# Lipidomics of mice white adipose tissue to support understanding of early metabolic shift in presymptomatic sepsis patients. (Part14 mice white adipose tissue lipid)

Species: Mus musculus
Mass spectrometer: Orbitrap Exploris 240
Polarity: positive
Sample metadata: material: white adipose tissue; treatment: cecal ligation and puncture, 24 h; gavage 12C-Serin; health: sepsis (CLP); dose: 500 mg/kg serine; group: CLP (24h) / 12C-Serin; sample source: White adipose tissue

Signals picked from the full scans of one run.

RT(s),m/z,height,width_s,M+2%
251,633.150,2.4e5,8,-
251,601.180,2.4e5,5,-
251,602.179,2.2e5,3,-
251,581.198,2.2e5,5,-
251,415.038,2.0e5,4,-
251,617.153,6.5e5,5,-
251,656.226,5.5e5,10,44
251,536.165,4.6e5,4,-
251,649.125,2.5e5,7,-
251,598.285,2.5e5,5,-
251,611.239,2.1e5,4,-
251,424.363,2.0e5,12,-
252,623.235,2.5e5,5,-
253,822.147,1.3e6,4,52
253,642.211,1.8e6,4,45
253,538.447,2.6e5,4,-
257,667.177,1.4e6,5,-
257,758.276,1.1e6,4,49
257,852.230,6.8e5,5,58
257,670.178,2.7e5,5,-
257,730.245,2.1e6,5,48
257,685.187,1.3e6,4,51
257,744.261,5.8e5,5,-
257,723.143,5.6e5,4,63
257,505.087,5.3e5,5,33
257,707.169,5.1e5,4,44
257,521.117,2.4e5,5,39
259,802.596,2.9e5,6,-
259,538.182,2.8e5,5,35
261,598.148,2.0e5,5,36
261,808.223,4.3e5,10,52
262,818.241,5.6e5,7,-
262,820.242,3.4e5,7,-
262,822.236,2.3e5,9,-
263,728.144,5.5e5,8,-
263,726.530,8.5e5,5,-
263,670.468,5.8e5,5,-
263,698.499,2.1e5,4,-
263,864.194,2.0e5,5,71
264,822.147,1.8e6,5,59
264,503.887,1.2e6,5,-
264,714.250,5.3e5,5,52
264,729.143,5.1e5,8,28
264,1006.768,3.7e5,5,28
264,850.179,3.3e5,5,71
265,223.064,2.5e5,13,-
265,783.110,1.3e6,6,60
265,804.227,1.2e6,6,61
265,819.242,3.4e5,7,-
265,429.089,3.3e5,8,-
266,727.143,9.3e5,7,-
266,853.230,5.3e5,5,46
266,767.135,3.1e5,5,43
266,788.195,2.5e5,7,-
267,667.177,2.0e6,5,45
267,780.191,1.2e6,9,58
267,758.276,7.9e5,7,56
267,496.472,4.6e5,5,-
267,723.143,3.7e5,8,54
267,836.254,3.6e5,6,57
267,745.153,3.0e5,6,-
267,733.244,2.4e5,8,-
267,746.154,2.3e5,5,57
267,707.169,3.6e5,9,43
269,422.399,1.5e6,5,-
269,580.228,1.2e6,5,34
269,354.300,2.5e5,5,-
269,445.120,2.6e6,5,23
269,973.165,7.6e5,5,47
269,972.164,7.4e5,5,-
269,535.170,4.9e5,4,31
269,239.095,4.5e5,5,-
269,221.084,4.1e5,5,-
269,1028.227,2.4e5,10,-
270,1029.227,2.6e5,4,-
270,573.126,2.6e5,5,-
271,926.249,2.0e5,4,59
271,424.333,1.8e6,5,8
271,423.326,6.7e5,5,-
271,431.068,3.1e5,5,20
272,801.552,1.3e6,5,19
272,822.481,1.1e6,4,18
272,829.584,6.1e5,4,19
273,843.602,2.1e5,4,-
273,222.112,2.0e5,53,-
274,376.313,2.5e6,5,-
274,751.619,2.4e6,5,17
274,823.604,8.8e5,5,-
274,412.306,4.5e5,5,-
274,714.249,3.1e5,5,44
274,388.254,2.1e5,53,-
274,856.305,2.5e5,7,-
274,528.410,2.1e5,24,-
274,432.280,2.1e5,19,-
275,297.082,8.8e5,5,17
275,633.092,5.5e5,3,41
275,836.199,4.7e5,5,-
275,837.200,4.4e5,5,48
275,281.052,2.5e5,5,-
275,344.228,2.2e5,9,-
275,373.081,2.0e5,5,-
276,299.062,1.3e6,5,11
276,654.210,9.2e5,5,36
276,355.070,9.1e5,5,20
276,626.179,2.8e5,5,-
276,778.582,2.2e5,6,-
276,202.078,2.0e6,5,-
276,203.086,5.4e5,5,-
277,806.243,2.8e5,7,-
277,778.211,2.7e5,5,39
278,658.439,3.0e5,4,-
279,490.233,3.6e5,5,27
280,743.174,3.7e5,5,49
284,580.228,1.2e6,3,-
284,535.170,5.6e5,2,-
285,238.099,1.1e6,3,-
288,285.010,2.7e6,3,-
288,297.083,2.3e6,5,-
288,227.450,2.1e6,5,-
288,281.051,1.4e6,5,-
288,268.978,2.5e6,5,-
288,519.139,2.5e6,4,-
288,761.210,1.8e6,5,-
289,223.064,2.3e6,6,-
292,705.212,6.1e5,12,-
292,751.619,2.6e6,4,11
292,376.313,1.5e6,6,-
292,628.195,7.7e5,41,-
292,613.164,4.8e5,14,-
292,653.442,4.5e5,2,-
292,630.193,3.6e5,34,-
292,614.162,3.6e5,12,-
293,912.197,6.1e5,5,68
293,574.127,3.9e5,3,-
293,283.175,2.1e5,30,-
294,573.126,6.1e5,4,-
294,580.228,2.7e5,4,-
294,557.152,2.5e5,3,-
294,388.254,2.1e5,75,-
295,526.431,2.6e5,75,-
295,556.442,2.0e5,75,-
296,288.922,3.0e5,76,-
297,818.240,4.4e5,5,-
297,791.212,2.7e6,5,39
297,783.109,1.2e6,6,73
297,730.245,2.5e5,7,50
297,274.274,2.2e5,30,-
298,745.154,2.2e6,5,48
298,703.214,1.5e6,18,-
298,704.212,1.4e6,14,-
298,804.226,6.4e5,4,52
298,430.653,4.8e5,6,-
298,666.531,4.2e5,8,-
298,788.196,3.6e5,4,-
299,645.476,1.2e6,6,-
299,802.163,2.3e5,5,-
299,438.379,2.1e5,76,-
299,836.199,2.5e6,5,66
299,304.300,2.3e5,75,-
300,752.545,2.3e5,5,-
301,696.483,2.5e5,4,-
301,754.539,3.4e5,8,-
302,519.139,1.6e6,5,-
302,520.139,9.3e5,5,-
302,503.108,8.4e5,5,28
302,521.137,5.7e5,5,13
303,624.255,3.3e5,5,38
305,818.240,4.9e5,5,66
305,596.223,3.1e5,25,-
305,656.190,2.6e5,5,45
307,912.197,4.3e5,5,67
307,804.554,3.9e5,8,18
308,566.213,5.9e5,5,30
309,972.164,5.1e5,9,80
309,822.146,4.4e5,5,61
309,864.232,3.0e5,13,61
309,429.373,2.8e5,5,-
311,595.137,4.9e5,5,43
311,700.253,2.4e5,5,57
311,684.454,2.9e5,5,13
312,535.170,8.2e5,5,32
312,552.197,4.6e5,6,26
314,926.249,7.8e5,6,77
315,645.476,2.9e5,7,-
317,669.155,1.4e6,5,49
317,707.112,2.3e5,5,59
318,714.215,3.1e5,4,52
319,780.554,1.9e6,6,13
320,767.135,2.2e6,5,53
320,745.154,5.9e5,5,-
320,747.153,4.4e5,5,25
320,783.110,2.5e6,6,67
320,818.241,1.4e6,5,-
320,819.242,1.3e6,5,32
320,746.155,5.4e5,5,-
320,788.196,3.2e5,5,-
320,1007.301,3.2e5,6,66
320,789.197,2.9e5,4,-
320,1036.255,2.8e5,6,56
320,1026.226,2.7e5,7,108
321,776.197,3.3e5,5,-
321,674.165,2.5e5,5,-
322,462.147,1.6e6,6,20
322,446.121,4.2e5,12,-
322,744.260,3.1e5,51,-
322,612.200,7.9e5,7,38
323,701.559,1.0e6,7,11
325,690.269,2.1e5,9,-
326,804.553,3.7e5,5,-
326,445.120,1.0e6,12,-
326,926.251,6.2e5,7,-
326,854.569,5.4e5,7,-
326,728.304,5.1e5,6,-
326,426.430,4.9e5,5,-
326,807.263,2.5e5,8,-
326,610.184,2.4e5,7,-
326,240.096,2.1e5,76,-
327,447.117,3.0e5,13,-
327,745.261,2.6e5,37,-
327,268.978,2.4e5,5,-
328,691.172,9.6e5,6,52
328,940.229,8.6e5,6,-
328,671.182,8.3e5,5,-
328,697.253,5.3e5,5,-
328,299.062,5.2e5,5,-
328,805.265,5.1e5,6,-
328,711.268,4.2e5,5,-
328,372.102,3.5e5,8,-
328,373.099,3.1e5,7,-
328,468.389,2.3e5,52,-
328,355.070,1.6e6,5,20
328,712.293,1.3e6,5,48
328,684.454,1.1e6,5,-
328,941.230,8.8e5,6,-
328,726.305,8.4e5,6,-
328,968.261,6.8e5,5,78
328,203.086,6.6e5,6,-
328,577.126,5.4e5,4,53
328,684.256,4.4e5,5,-
328,954.243,3.8e5,5,-
328,818.281,3.6e5,7,-
328,704.522,3.5e5,12,-
328,933.127,2.7e5,7,80
328,1001.270,2.5e5,6,-
328,1000.267,2.4e5,6,-
328,344.228,2.2e5,9,-
328,695.170,2.1e5,5,-
328,519.138,2.0e5,7,-
329,611.364,4.7e5,5,-
329,675.199,2.6e5,5,-
330,716.229,1.6e6,5,61
330,806.263,3.3e5,7,-
330,419.314,4.2e5,7,-
331,383.331,4.2e5,5,-
331,704.778,2.2e5,3,-
332,837.620,5.2e5,7,-
334,972.164,3.2e5,7,100
334,1034.798,3.3e5,5,25
335,517.903,1.4e6,6,-
335,767.135,8.6e5,5,58
335,741.195,5.4e5,6,62
335,832.295,4.8e5,13,60
335,747.152,3.6e5,5,21
335,1028.226,2.2e5,6,70
336,804.227,1.1e6,5,59
336,783.110,9.0e5,5,62
336,818.241,8.9e5,5,64
336,746.154,4.5e5,6,-
336,745.154,5.4e5,5,-
336,754.538,3.1e5,7,-
340,788.269,5.6e5,6,58
340,926.252,3.8e5,7,-
340,927.252,3.8e5,6,43
342,612.200,9.4e5,7,44
342,933.127,3.8e5,7,83
343,968.260,1.3e6,7,76
343,954.244,5.7e5,7,73
343,877.160,3.4e5,5,72
343,917.147,2.8e5,7,100
343,940.228,1.5e6,6,76
346,754.562,6.4e5,5,23
346,698.499,5.4e5,5,-
347,687.121,3.9e5,5,-
347,762.507,3.2e5,5,-
347,202.078,1.5e6,13,-
347,729.230,3.5e5,5,-
347,203.086,3.3e5,6,-
347,726.531,2.0e5,7,-
348,714.214,1.9e6,5,47
348,780.553,1.4e6,7,-
348,864.232,1.1e6,4,58
348,728.231,4.1e5,5,-
348,669.156,3.5e5,8,59
348,765.224,2.1e5,5,-
349,730.538,1.6e6,8,16
349,830.569,9.9e5,14,17
349,857.129,3.4e5,5,59
349,878.248,3.2e5,6,71
349,707.112,2.8e5,6,50
349,822.147,2.6e5,5,61
349,222.113,2.0e5,74,-
349,801.161,4.0e5,7,76
350,525.381,3.1e5,7,-
351,910.218,2.1e5,12,-
351,911.219,2.1e5,14,-
352,878.160,2.7e5,6,-
353,954.244,9.7e5,6,73
353,933.127,6.0e5,6,84
353,782.567,4.8e5,10,-
353,877.160,2.9e5,7,-
353,787.066,2.9e5,7,-
353,968.260,2.7e6,6,74
353,917.148,3.8e5,6,90
353,788.269,3.3e5,6,60
354,525.046,2.6e5,8,-
354,939.212,2.0e5,6,-
355,654.247,2.5e6,5,37
355,355.070,4.6e5,6,19
355,787.566,2.9e5,7,-
355,371.101,2.5e6,7,18
355,445.120,9.4e5,7,24
355,517.902,5.4e5,7,-
355,647.145,4.1e5,5,51
355,668.263,3.2e5,6,-
356,804.266,3.0e5,6,58
356,689.560,2.9e5,7,-
356,519.139,2.0e5,8,-
357,832.294,3.7e5,7,59
359,402.349,2.7e5,5,-
361,385.347,2.2e5,6,-
361,790.212,1.3e6,5,57
361,804.226,5.7e5,5,62
361,783.110,4.5e5,5,61
361,818.240,3.4e5,5,55
361,745.154,3.1e5,6,58
362,671.243,6.7e5,8,-
362,698.274,2.3e5,6,40
363,577.127,2.9e5,5,40
363,673.241,2.0e5,8,-
364,972.164,2.9e5,7,-
364,1028.226,2.1e5,8,72
364,668.546,2.0e5,13,-
365,973.164,3.2e5,7,-
367,730.245,4.6e5,3,48
367,563.075,2.4e5,3,-
368,687.185,2.5e6,5,-
368,595.136,2.0e6,5,48
368,723.142,8.6e5,5,-
368,669.155,2.4e5,3,-
369,780.553,1.4e6,6,-
370,686.186,2.7e6,6,-
371,856.200,2.0e6,3,-
372,268.978,2.4e6,7,-
372,445.120,2.1e6,8,-
372,212.566,1.7e6,7,-
372,902.264,1.2e6,3,-
372,446.121,1.1e6,6,-
372,281.051,1.1e6,7,-
372,285.010,2.5e6,5,-
372,429.089,2.0e6,5,-
372,852.111,2.0e6,6,-
372,876.177,1.0e6,7,-
372,227.449,9.6e5,6,-
372,213.060,9.3e5,7,-
372,463.131,8.9e5,5,-
372,297.082,8.5e5,7,-
372,227.022,7.7e5,9,-
373,371.101,2.9e6,4,-
373,877.261,2.7e6,8,-
373,864.266,2.7e6,6,72
373,891.277,2.4e6,8,-
373,225.043,1.7e6,7,-
373,308.026,1.6e6,8,-
373,835.230,1.5e6,5,-
373,212.816,1.5e6,7,-
373,213.065,1.3e6,6,-
373,901.262,1.3e6,4,-
373,223.064,1.2e6,7,-
374,300.061,1.1e6,4,-
374,212.559,1.0e6,8,-
374,857.203,1.8e6,7,-
377,564.251,1.9e6,5,-
377,567.249,3.9e5,3,-
378,258.098,2.6e5,5,-
378,582.473,1.1e6,6,13
378,654.247,5.0e5,5,-
379,609.188,5.7e5,5,47
379,655.248,3.6e5,5,-
379,519.138,9.5e5,9,34
380,729.231,3.7e5,5,-
381,563.074,6.8e5,6,30
381,579.106,6.7e5,6,38
381,728.231,4.2e5,6,-
381,758.560,3.7e5,9,-
381,780.230,2.2e5,16,-
381,727.234,2.0e5,6,-
381,744.260,2.6e6,7,51
381,716.229,3.4e5,6,61
381,769.141,2.2e5,5,-
382,707.169,1.2e6,6,58
